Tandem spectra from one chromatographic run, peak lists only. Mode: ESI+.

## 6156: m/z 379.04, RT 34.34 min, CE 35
310.95: 999, 309.99: 316

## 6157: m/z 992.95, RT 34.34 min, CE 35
764.40: 999, 949.43: 875, 892.46: 792, 877.70: 667, 736.91: 546, 821.12: 484, 830.14: 474, 665.88: 451, 934.82: 435, 633.10: 400, 826.49: 369, 700.49: 363, 917.49: 334, 911.40: 279, 944.75: 269, 779.36: 247, 946.11: 228, 699.24: 220

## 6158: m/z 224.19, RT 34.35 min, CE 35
208.08: 999, 207.16: 408, 183.13: 404, 178.14: 89, 168.20: 73, 153.08: 63, 182.44: 48

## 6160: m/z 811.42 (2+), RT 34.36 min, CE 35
736.75: 999, 680.23: 542, 737.42: 283, 788.49: 212, 666.29: 154, 680.98: 129, 1165.54: 129, 723.02: 126, 1164.47: 104, 793.58: 85, 1066.46: 66, 1222.62: 64, 1166.62: 59, 728.02: 47

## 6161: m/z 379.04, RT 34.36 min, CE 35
310.97: 999, 310.05: 375

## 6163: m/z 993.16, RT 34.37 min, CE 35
949.43: 999, 764.69: 558, 944.34: 498, 917.93: 452, 701.19: 447, 700.41: 433, 736.82: 408, 830.86: 355, 699.13: 345, 821.18: 336, 934.83: 323, 878.11: 301, 945.00: 290, 756.56: 225, 918.69: 190, 956.43: 182, 765.67: 177, 935.95: 171

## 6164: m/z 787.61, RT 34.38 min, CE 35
619.07: 999, 748.87: 501, 625.15: 486, 672.28: 381, 602.13: 327, 286.53: 251, 352.49: 237, 475.29: 224, 706.85: 216, 377.05: 214, 504.32: 208, 656.06: 186, 559.23: 180, 523.51: 178, 633.12: 158, 712.68: 147, 724.07: 142, 374.39: 132

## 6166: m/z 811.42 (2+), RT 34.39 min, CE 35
736.73: 999, 680.23: 542, 737.42: 253, 1165.51: 173, 722.80: 170, 666.32: 153, 788.23: 145, 680.98: 130, 793.58: 86, 1164.49: 80, 789.04: 69, 1222.47: 65, 1066.47: 57, 1065.53: 54, 723.42: 50, 1166.53: 49, 728.34: 46

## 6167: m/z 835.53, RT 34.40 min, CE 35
794.15: 999, 803.07: 708, 753.63: 648, 696.23: 503, 752.79: 379, 818.27: 295, 687.58: 225, 795.20: 210, 738.97: 169, 821.10: 168, 698.05: 160, 560.24: 120, 784.09: 117, 715.29: 115, 725.52: 114, 812.39: 107, 816.94: 99, 819.95: 99

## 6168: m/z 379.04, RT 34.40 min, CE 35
311.02: 999, 310.13: 408

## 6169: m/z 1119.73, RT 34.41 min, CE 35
1101.28: 999, 1059.74: 592, 1083.60: 438, 680.71: 417, 448.32: 373, 527.32: 301, 486.10: 294

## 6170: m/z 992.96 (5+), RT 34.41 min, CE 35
944.77: 999, 1048.08: 944, 1104.64: 656, 1107.00: 640, 1048.72: 467, 1064.87: 465, 1236.14: 457, 1105.25: 452, 1189.12: 416, 949.41: 406, 829.85: 365, 1273.96: 356, 699.25: 327, 821.78: 305, 1207.69: 303, 821.12: 286, 1187.54: 280, 911.50: 273

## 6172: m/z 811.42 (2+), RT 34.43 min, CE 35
737.00: 999, 680.34: 582, 788.49: 247, 1165.49: 150, 722.74: 142, 736.30: 133, 666.24: 116, 1164.54: 96, 793.66: 82, 1066.47: 70, 1166.53: 63, 727.99: 62, 1222.59: 60, 723.46: 44, 1221.66: 41

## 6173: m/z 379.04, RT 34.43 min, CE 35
310.97: 999, 310.00: 318

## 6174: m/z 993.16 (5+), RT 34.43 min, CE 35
1104.91: 999, 821.19: 464, 934.71: 383, 1107.80: 381, 1376.36: 371, 764.60: 336, 918.22: 330, 737.21: 278, 700.41: 277, 1048.20: 276, 1107.01: 276, 1377.29: 275, 1105.76: 259, 892.63: 238, 949.35: 227, 944.93: 220, 1236.04: 195, 1189.01: 186

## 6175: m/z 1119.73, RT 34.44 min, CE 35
957.39: 999, 939.44: 763, 1101.62: 637, 717.10: 205, 972.54: 170, 909.73: 129

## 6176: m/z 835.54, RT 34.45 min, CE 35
802.96: 999, 752.72: 751, 794.30: 718, 696.31: 602, 804.10: 403, 817.34: 335, 826.05: 330, 753.44: 240, 821.49: 200, 811.67: 180, 697.23: 172, 683.24: 157, 780.07: 154, 741.19: 142, 682.58: 133, 745.01: 133, 672.49: 121, 513.61: 118

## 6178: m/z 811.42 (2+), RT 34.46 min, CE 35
736.71: 999, 680.18: 518, 737.47: 270, 722.94: 182, 1165.56: 167, 680.84: 165, 788.28: 161, 666.23: 151, 793.76: 108, 1164.67: 100, 1222.62: 90, 1066.43: 83, 789.00: 81, 1221.79: 75, 1166.61: 56, 1065.43: 50, 728.01: 46

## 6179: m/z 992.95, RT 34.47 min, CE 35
949.03: 999, 918.24: 704, 934.54: 685, 764.57: 563, 949.72: 545, 935.42: 373, 731.21: 370, 700.49: 316, 756.05: 302, 820.97: 289, 812.75: 283, 736.81: 265, 909.82: 263, 830.66: 237, 805.16: 220, 829.90: 210, 821.85: 206, 835.93: 193

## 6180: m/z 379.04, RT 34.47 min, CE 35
311.00: 999, 310.00: 325

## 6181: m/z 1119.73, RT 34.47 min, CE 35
1101.10: 999, 873.37: 862, 1102.49: 719, 324.19: 559, 403.33: 307

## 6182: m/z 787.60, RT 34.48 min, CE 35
756.06: 999, 604.58: 490, 724.11: 448, 769.35: 428, 736.33: 422, 486.32: 292, 446.38: 235, 520.33: 228, 482.00: 224, 673.37: 219, 504.25: 207, 353.39: 186, 443.93: 180, 625.35: 174, 345.10: 135, 505.50: 120, 502.53: 79, 743.48: 67

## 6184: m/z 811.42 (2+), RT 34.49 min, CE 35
737.09: 999, 680.46: 475, 788.48: 163, 1165.53: 159, 723.13: 127, 736.37: 109, 1164.70: 108, 666.20: 106, 679.74: 94, 793.64: 87, 1222.49: 75, 1066.46: 64, 666.93: 49, 1065.54: 46, 728.06: 44

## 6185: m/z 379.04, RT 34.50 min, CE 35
310.94: 999, 309.97: 345

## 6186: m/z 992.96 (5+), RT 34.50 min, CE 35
1104.95: 999, 1048.16: 443, 1065.01: 441, 700.68: 435, 1187.43: 420, 911.94: 360, 1273.68: 355, 949.14: 340, 1031.49: 330, 944.70: 283, 1107.39: 220, 1105.79: 214, 1235.69: 205, 918.20: 184, 1376.02: 179, 764.39: 177, 940.33: 174, 1144.64: 164

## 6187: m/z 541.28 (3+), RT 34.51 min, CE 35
736.51: 999, 491.22: 121, 509.67: 85, 680.04: 54, 525.84: 50

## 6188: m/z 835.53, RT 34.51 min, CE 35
802.64: 999, 753.00: 661, 696.17: 641, 794.11: 406, 803.50: 342, 817.53: 275, 739.24: 209, 798.73: 154, 791.58: 122, 814.70: 109, 673.86: 108, 794.98: 101, 799.99: 82, 819.00: 78, 715.51: 72, 683.04: 69, 583.21: 64, 762.20: 62

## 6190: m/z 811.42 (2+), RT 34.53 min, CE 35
736.91: 999, 680.23: 408, 1165.52: 159, 666.22: 133, 788.30: 121, 680.98: 111, 722.72: 87, 793.63: 86, 1164.45: 60, 1065.46: 54, 1066.55: 51, 1222.54: 50, 727.98: 47, 789.06: 46, 737.87: 44, 1166.50: 43

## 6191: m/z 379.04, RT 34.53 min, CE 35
310.91: 999, 309.91: 295

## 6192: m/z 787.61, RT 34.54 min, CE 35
553.63: 999, 629.05: 785, 728.94: 732, 414.99: 669, 625.38: 562, 701.41: 513, 370.21: 482, 573.85: 476, 777.73: 401, 381.27: 383, 633.55: 371, 605.22: 357, 445.56: 328, 656.48: 291, 741.05: 278, 690.02: 263, 673.67: 213, 260.10: 212

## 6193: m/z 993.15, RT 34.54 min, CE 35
764.83: 999, 821.12: 565, 700.38: 536, 949.43: 495, 830.88: 370, 755.70: 352, 892.92: 318, 918.29: 304, 934.72: 303, 944.42: 287, 945.14: 287, 699.21: 286, 849.96: 181, 877.48: 160, 829.88: 130, 911.40: 127, 805.27: 126, 833.87: 123

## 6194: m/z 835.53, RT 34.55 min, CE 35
803.02: 999, 752.88: 807, 696.31: 727, 794.07: 627, 798.09: 290, 739.16: 254, 548.23: 175, 753.86: 169, 744.73: 128, 801.88: 121, 472.31: 120, 750.12: 118, 697.15: 115, 782.09: 110, 794.91: 105, 768.04: 104, 826.07: 81, 808.25: 78

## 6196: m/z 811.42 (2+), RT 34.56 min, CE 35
737.13: 999, 680.49: 407, 788.56: 192, 736.38: 162, 666.20: 127, 1165.51: 127, 679.86: 120, 722.75: 118, 1164.66: 97, 1222.59: 79, 1066.44: 70, 794.01: 69, 728.02: 58, 1065.45: 49, 1166.55: 45, 666.94: 41

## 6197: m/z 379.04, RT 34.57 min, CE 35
311.10: 999, 310.04: 341

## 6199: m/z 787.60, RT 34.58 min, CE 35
766.11: 999, 713.05: 570, 723.43: 551, 544.96: 431, 750.42: 398, 507.68: 372, 596.04: 365, 624.38: 351, 503.29: 338, 275.46: 314, 524.74: 289, 339.22: 217, 522.31: 212, 725.88: 183, 502.50: 183, 577.53: 176, 751.48: 170, 571.75: 163

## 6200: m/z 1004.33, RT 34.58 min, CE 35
885.62: 999, 829.36: 837, 977.08: 753, 871.65: 504, 680.67: 503, 806.51: 321, 911.87: 306, 943.64: 207, 567.19: 172, 830.24: 140

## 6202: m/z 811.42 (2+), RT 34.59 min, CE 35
736.71: 999, 680.59: 520, 737.37: 299, 679.93: 212, 1165.52: 201, 788.29: 173, 722.79: 105, 1164.58: 89, 666.28: 89, 1166.51: 86, 788.98: 85, 793.34: 84, 1066.51: 74, 1222.50: 70, 794.01: 62, 728.01: 57, 723.42: 50, 666.93: 41

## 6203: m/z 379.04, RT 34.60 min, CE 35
310.94: 999, 309.92: 316

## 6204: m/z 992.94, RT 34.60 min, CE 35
764.49: 999, 700.35: 744, 934.70: 684, 829.81: 531, 911.46: 365, 944.79: 318, 949.32: 248, 912.29: 229, 877.03: 221, 893.06: 220, 701.23: 217, 935.53: 205, 830.45: 195, 917.56: 189, 849.40: 165, 892.28: 159, 919.01: 147, 666.27: 139

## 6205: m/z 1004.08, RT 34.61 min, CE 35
755.73: 999, 936.66: 172, 987.60: 114

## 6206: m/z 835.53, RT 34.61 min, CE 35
803.05: 999, 794.41: 676, 696.12: 524, 696.88: 431, 682.38: 229, 753.17: 209, 744.17: 191, 818.44: 183, 803.99: 182, 817.65: 164, 739.11: 105, 752.52: 88, 317.15: 84, 825.93: 77, 721.31: 72, 565.97: 67, 601.71: 65, 473.11: 62

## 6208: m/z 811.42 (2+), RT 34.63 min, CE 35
737.16: 999, 680.19: 393, 788.53: 289, 736.50: 214, 1165.60: 180, 666.45: 141, 681.05: 134, 722.77: 114, 793.57: 99, 1066.54: 85, 1222.64: 79, 1164.70: 78, 1166.73: 61, 1065.70: 54, 728.16: 52, 723.57: 50

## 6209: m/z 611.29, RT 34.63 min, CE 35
450.22: 999, 399.26: 730, 449.24: 664, 398.26: 644, 579.19: 410, 397.24: 326, 448.31: 229, 195.11: 138, 438.20: 122, 196.15: 100, 437.12: 85, 370.33: 72, 367.15: 69, 369.20: 66, 366.27: 63, 368.24: 61, 578.08: 60, 197.21: 56

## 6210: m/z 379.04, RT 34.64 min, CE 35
310.96: 999, 309.99: 311

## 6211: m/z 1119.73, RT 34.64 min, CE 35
870.13: 999, 1101.59: 826, 768.09: 583, 1081.26: 556, 1004.93: 507

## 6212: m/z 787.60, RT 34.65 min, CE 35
625.27: 999, 309.33: 956, 774.24: 938, 506.17: 567, 436.12: 531, 505.26: 480, 769.53: 438, 525.24: 428, 667.49: 425, 680.25: 354, 736.51: 351, 483.31: 332, 432.13: 319, 768.61: 313, 274.12: 301, 724.88: 301, 293.02: 219, 714.22: 211

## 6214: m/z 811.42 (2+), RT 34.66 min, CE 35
736.94: 999, 680.22: 412, 788.46: 167, 1165.56: 129, 680.94: 120, 666.53: 101, 793.62: 100, 722.77: 85, 728.18: 80, 1222.60: 80, 1164.65: 66, 1066.43: 55, 723.39: 43, 1166.53: 42

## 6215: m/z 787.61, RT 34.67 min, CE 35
625.46: 999, 559.09: 686, 611.39: 666, 678.22: 615, 596.23: 585, 777.01: 578, 769.27: 560, 759.29: 532, 563.77: 517, 647.35: 502, 524.06: 471, 523.34: 456, 464.42: 425, 714.10: 403, 390.02: 402, 505.43: 383, 770.18: 334, 503.32: 318

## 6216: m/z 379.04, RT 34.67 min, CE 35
310.97: 999, 310.04: 385

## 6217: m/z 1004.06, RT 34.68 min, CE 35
865.94: 999, 834.02: 732, 576.11: 643, 584.26: 195, 916.29: 172, 758.58: 153, 538.40: 133, 860.13: 132, 354.34: 99, 985.46: 83, 565.24: 82

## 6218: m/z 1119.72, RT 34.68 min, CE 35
609.50: 999, 1091.34: 292

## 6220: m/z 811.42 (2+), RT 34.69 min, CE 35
736.88: 999, 680.23: 444, 666.32: 172, 788.47: 170, 1165.60: 155, 722.95: 148, 680.98: 113, 1066.51: 81, 793.77: 77, 1222.55: 76, 1164.51: 72, 737.96: 62, 727.96: 56, 1166.68: 45

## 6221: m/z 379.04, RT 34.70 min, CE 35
310.98: 999, 310.00: 331

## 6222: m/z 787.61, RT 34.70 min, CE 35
558.81: 999, 361.19: 868, 503.19: 769, 604.62: 713, 505.17: 702, 736.98: 388, 463.18: 384, 700.07: 334, 689.40: 312, 765.16: 272, 504.32: 235, 596.20: 217, 615.39: 180, 409.93: 172, 751.55: 172, 585.46: 165, 769.15: 150, 478.43: 147

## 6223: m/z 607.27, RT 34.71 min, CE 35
395.24: 999, 363.26: 82, 396.27: 63

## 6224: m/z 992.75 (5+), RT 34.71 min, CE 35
1048.05: 999, 1273.93: 964, 1144.60: 765, 1064.52: 650, 1104.72: 589, 1376.35: 569, 764.22: 508, 949.62: 476, 821.65: 394, 1145.52: 386, 1107.30: 384, 948.83: 363, 765.06: 328, 1069.18: 316, 1114.10: 305, 1514.07: 300, 756.15: 288, 1253.68: 280

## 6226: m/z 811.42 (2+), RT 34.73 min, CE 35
736.93: 999, 680.21: 451, 788.46: 205, 1165.52: 146, 680.98: 131, 666.19: 120, 722.68: 86, 728.07: 79, 1222.53: 76, 737.93: 70, 1164.53: 67, 793.47: 66, 1066.43: 53, 1166.55: 49, 1065.46: 42

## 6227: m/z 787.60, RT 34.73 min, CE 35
656.49: 999, 507.61: 846, 444.19: 756, 354.49: 596, 657.31: 579, 525.31: 514, 769.30: 428, 564.98: 336, 505.41: 336, 524.55: 265, 523.77: 208, 300.84: 199, 374.36: 189, 614.41: 181, 381.60: 163, 665.78: 154, 724.25: 138, 479.45: 137

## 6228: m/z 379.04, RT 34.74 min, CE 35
310.96: 999, 309.98: 309

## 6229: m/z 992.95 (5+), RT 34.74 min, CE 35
1104.58: 999, 1107.16: 972, 764.63: 619, 949.20: 599, 1376.48: 554, 820.92: 505, 944.75: 469, 1105.21: 428, 911.51: 422, 934.67: 413, 1064.76: 398, 1235.52: 395, 700.28: 374, 1047.78: 329, 1048.54: 308, 1189.14: 287, 1207.75: 284, 699.22: 255

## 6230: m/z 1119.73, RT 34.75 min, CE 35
703.39: 999, 957.96: 984, 799.73: 935, 643.16: 541, 893.37: 459, 1092.03: 430, 1086.83: 278, 870.33: 275, 323.94: 228

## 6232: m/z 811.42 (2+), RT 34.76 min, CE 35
736.71: 999, 680.46: 465, 737.41: 270, 788.18: 190, 679.80: 162, 1165.46: 157, 723.09: 153, 1164.45: 126, 666.18: 119, 1222.53: 86, 793.77: 62, 1065.46: 61, 1066.47: 60, 1221.55: 55, 727.73: 51, 1166.44: 48, 788.96: 46, 793.12: 43

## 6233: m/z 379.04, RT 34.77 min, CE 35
310.96: 999, 310.01: 308

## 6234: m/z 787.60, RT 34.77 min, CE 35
625.78: 999, 769.27: 806, 504.41: 648, 604.90: 543, 665.90: 483, 408.28: 411, 595.42: 400, 618.40: 371, 502.46: 357, 248.34: 308, 225.24: 278, 505.07: 257, 506.16: 226, 741.16: 202, 503.11: 198, 522.31: 198, 577.58: 194, 607.20: 191

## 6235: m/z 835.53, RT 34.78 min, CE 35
803.06: 999, 794.31: 458, 752.72: 434, 696.18: 431, 817.53: 348, 697.03: 210, 732.16: 131, 753.46: 114, 818.43: 110, 808.62: 105, 472.35: 101, 822.11: 86, 826.53: 65, 528.22: 58, 774.87: 56, 726.56: 53, 509.07: 51, 648.41: 50

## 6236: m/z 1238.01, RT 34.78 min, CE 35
1081.43: 999, 895.11: 866, 643.31: 662, 815.61: 381, 935.40: 238, 551.37: 156

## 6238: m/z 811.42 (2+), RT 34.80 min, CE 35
736.81: 999, 680.21: 555, 737.44: 309, 788.37: 225, 1165.52: 205, 722.77: 153, 680.90: 141, 793.52: 137, 1164.51: 96, 666.51: 93, 1222.53: 90, 723.48: 89, 728.09: 84, 1066.45: 77, 1166.53: 61, 665.81: 48

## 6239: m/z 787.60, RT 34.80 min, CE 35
561.06: 999, 756.11: 997, 714.41: 817, 770.77: 713, 504.37: 615, 502.12: 502, 768.92: 499, 358.86: 479, 505.45: 434, 522.13: 373, 770.14: 360, 661.54: 335, 604.71: 328, 594.96: 291, 765.46: 276, 513.34: 270, 558.29: 268, 524.20: 224

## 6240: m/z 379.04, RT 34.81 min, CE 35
311.01: 999, 310.14: 402

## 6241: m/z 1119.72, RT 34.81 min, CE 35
1054.33: 999, 688.24: 497, 1061.43: 426, 1005.54: 377

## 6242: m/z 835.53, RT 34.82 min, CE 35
802.90: 999, 752.78: 429, 794.18: 391, 696.15: 253, 738.84: 160, 794.96: 158, 817.27: 133, 673.94: 103, 697.51: 83, 739.85: 80, 772.40: 80, 821.55: 77, 826.44: 72, 548.66: 69, 785.42: 61, 763.62: 50, 682.64: 50, 799.04: 49

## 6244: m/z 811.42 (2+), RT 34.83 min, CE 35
737.02: 999, 680.20: 479, 788.57: 240, 736.41: 237, 1165.53: 191, 666.22: 167, 680.97: 128, 722.75: 119, 794.06: 116, 1066.48: 80, 1164.69: 80, 1222.61: 79, 1166.51: 76, 727.96: 66, 723.47: 55, 793.22: 48, 1065.43: 43, 667.11: 42

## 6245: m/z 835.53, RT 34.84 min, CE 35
753.09: 999, 803.09: 979, 696.02: 769, 817.70: 415, 794.88: 356, 682.39: 350, 794.27: 292, 772.39: 222, 548.24: 214, 809.26: 207, 697.08: 203, 739.10: 193, 803.90: 143, 472.26: 132, 572.64: 124, 808.27: 124, 673.76: 89, 278.28: 85

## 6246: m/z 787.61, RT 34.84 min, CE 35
555.16: 999, 758.13: 911, 553.90: 806, 728.65: 783, 727.75: 700, 359.99: 614, 505.41: 575, 504.80: 481, 387.53: 442, 737.05: 391, 503.40: 301, 525.42: 297, 363.45: 255, 769.41: 251, 609.74: 225, 578.11: 172, 357.93: 135, 522.63: 133

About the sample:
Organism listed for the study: Spinacia oleracea
Instrument: LTQ-FT (Thermo Fisher Scientific)
This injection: tissue: leaf; organism: Spinacia oleracea; cultivar: Nihon
Dataset: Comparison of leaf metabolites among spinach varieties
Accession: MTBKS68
